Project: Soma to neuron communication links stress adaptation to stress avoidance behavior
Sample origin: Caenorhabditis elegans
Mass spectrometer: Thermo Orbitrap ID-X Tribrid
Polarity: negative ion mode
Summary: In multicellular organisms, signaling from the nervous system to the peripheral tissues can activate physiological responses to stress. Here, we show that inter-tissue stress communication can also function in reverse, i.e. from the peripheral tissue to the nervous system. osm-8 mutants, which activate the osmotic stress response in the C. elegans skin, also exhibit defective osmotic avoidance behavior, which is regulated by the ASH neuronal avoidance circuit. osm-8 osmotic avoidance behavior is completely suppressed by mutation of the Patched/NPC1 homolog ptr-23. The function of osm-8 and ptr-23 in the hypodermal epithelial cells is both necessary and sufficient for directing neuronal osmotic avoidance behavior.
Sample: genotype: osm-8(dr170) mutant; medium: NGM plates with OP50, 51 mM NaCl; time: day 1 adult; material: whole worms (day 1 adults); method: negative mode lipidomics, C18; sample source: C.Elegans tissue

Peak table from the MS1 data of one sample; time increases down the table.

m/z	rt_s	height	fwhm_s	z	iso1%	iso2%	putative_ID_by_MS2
824.607	1124	4.2e5	6	1	57	-
806.648	1124	2.8e5	6	-	-	-
786.661	1124	2.7e5	6	-	-	-
694.635	1125	2.0e6	8	1	49	-
756.671	1127	1.1e6	8	1	48	12	C45H90NO7-
759.646	1127	3.9e5	8	1	47	-
814.632	1127	2.5e5	8	1	47	-	PE 41:1, C46H90NO8P [M-H]-
788.645	1135	3.1e5	6	-	-	-
980.767	1135	2.3e5	12	1	59	29
738.661	1139	1.7e6	6	1	50	14
741.635	1139	5.8e5	6	1	47	-
678.639	1139	3.4e5	6	-	-	-	C43H84NO4-
708.650	1141	2.4e5	6	-	-	-	C42H83NO3 [M+CH3COO]-
770.687	1142	2.8e5	6	-	-	-	C44H89NO5 [M+CH3COO]-
822.438	1145	3.5e6	8	1	43	9
696.650	1145	8.5e5	8	1	45	-	C43H86NO5-
994.783	1145	4.1e5	8	1	58	28
798.394	1145	2.3e5	6	-	-	-
655.588	1145	2.3e5	5	-	-	-
825.413	1147	2.1e6	8	1	36	9
922.400	1147	4.3e5	6	1	57	20
884.454	1147	3.4e5	6	1	51	-
738.661	1148	3.1e6	6	1	53	12	C45H88NO6-
683.582	1148	1.3e6	6	1	47	12
741.636	1148	8.1e5	8	1	47	13
678.640	1148	7.0e5	6	1	42	-	C43H84NO4-
714.617	1148	3.9e5	6	1	47	23
968.767	1148	2.6e5	6	1	63	20
708.650	1150	5.6e5	6	1	43	-	C42H83NO3 [M+CH3COO]-
770.687	1151	4.1e5	6	1	61	-	C44H89NO5 [M+CH3COO]-
964.772	1151	2.3e5	6	1	60	-
982.783	1159	3.4e5	6	1	63	-
966.788	1160	3.7e5	6	1	61	20
752.676	1162	1.2e6	6	1	51	13	C44H87NO4 [M+CH3COO]-
755.651	1162	3.1e5	6	-	-	-
710.666	1168	3.6e5	6	1	53	-	C44H88NO5-
479.483	1170	5.1e5	6	1	33	-
1030.783	1170	2.9e5	6	1	68	27
784.703	1173	4.0e5	6	1	47	-
722.666	1173	4.0e5	6	1	50	-
313.078	1173	2.4e5	6	-	-	-
980.803	1174	3.9e5	8	1	55	21
966.788	1177	1.2e6	6	1	68	-
954.788	1177	3.4e5	6	1	63	-
994.782	1180	2.6e5	6	1	76	-
996.797	1182	2.5e5	8	1	76	27
736.682	1183	2.8e5	5	-	-	-	C44H87NO3 [M+CH3COO]-
968.803	1185	1.1e6	6	1	73	26
850.469	1188	4.3e6	6	1	42	11
853.444	1188	1.7e6	6	1	46	9
950.431	1188	4.2e5	6	1	53	-
912.485	1188	4.1e5	6	1	43	-
1008.798	1188	3.0e5	18	1	67	-
982.783	1189	3.4e5	8	1	58	15
1010.812	1189	2.5e5	9	-	-	-
994.819	1191	2.6e5	9	1	70	28
980.803	1197	2.7e5	12	1	72	-
1008.834	1201	2.9e5	6	1	60	-
994.819	1203	9.0e5	6	1	73	-
982.819	1203	4.3e5	11	1	73	28
1022.814	1205	4.5e5	8	1	67	-
996.798	1208	3.3e5	12	1	56	24
996.834	1209	6.6e5	6	1	74	22
992.803	1211	3.2e5	8	1	65	-
1010.814	1214	3.8e5	9	1	68	28
878.501	1215	5.1e6	6	1	45	11
881.475	1215	9.5e5	6	-	-	-
994.819	1215	5.3e5	8	1	67	-
940.516	1215	4.0e5	5	-	-	-
980.803	1220	3.2e5	12	-	-	-
1008.835	1222	5.3e5	7	1	68	29
982.819	1224	4.3e5	10	1	63	22
994.819	1226	1.4e6	6	1	68	-
996.834	1230	1.1e6	5	1	72	26
906.532	1235	4.1e6	6	1	48	13
389.309	1235	2.4e6	401	1	23	3
909.506	1235	4.2e5	4	-	-	-
968.547	1235	2.8e5	4	-	-	-
283.264	1236	7.8e6	406	1	19	-	C18H35O2-
465.307	1236	4.1e5	168	-	-	-
775.612	1236	2.3e5	49	-	-	-
937.770	1248	6.8e5	9	1	62	25
934.563	1251	1.6e6	5	1	50	15
965.801	1261	1.7e6	8	1	66	23
962.594	1264	9.0e5	4	1	59	16
993.832	1272	1.5e6	7	1	70	22
990.625	1275	3.4e5	3	1	54	20
1021.863	1282	7.4e5	6	1	69	27
290.969	1284	2.7e5	14	1	4	-
287.994	1286	6.5e6	350	1	5	3	C6H11NO8PS-
288.030	1288	1.2e6	146	-	-	-
288.994	1288	5.5e5	248	-	-	-
293.176	1288	3.8e5	214	-	-	-	C17H25O4-
286.000	1289	3.4e5	223	-	-	-
290.969	1305	3.8e5	105	-	-	-
365.267	1520	2.9e5	271	-	-	-
305.023	1582	4.2e6	5	1	9	2
387.026	1582	3.4e6	6	1	11	3
469.029	1582	1.9e6	6	1	13	2
551.032	1582	1.4e6	6	1	15	5
633.035	1582	7.4e5	6	1	20	-
715.038	1582	4.6e5	6	1	22	-
757.026	1582	2.3e5	7	-	-	-
593.020	1583	3.5e5	6	1	12	-
675.023	1583	2.5e5	7	1	25	-
282.948	1588	3.1e5	11	1	5	6
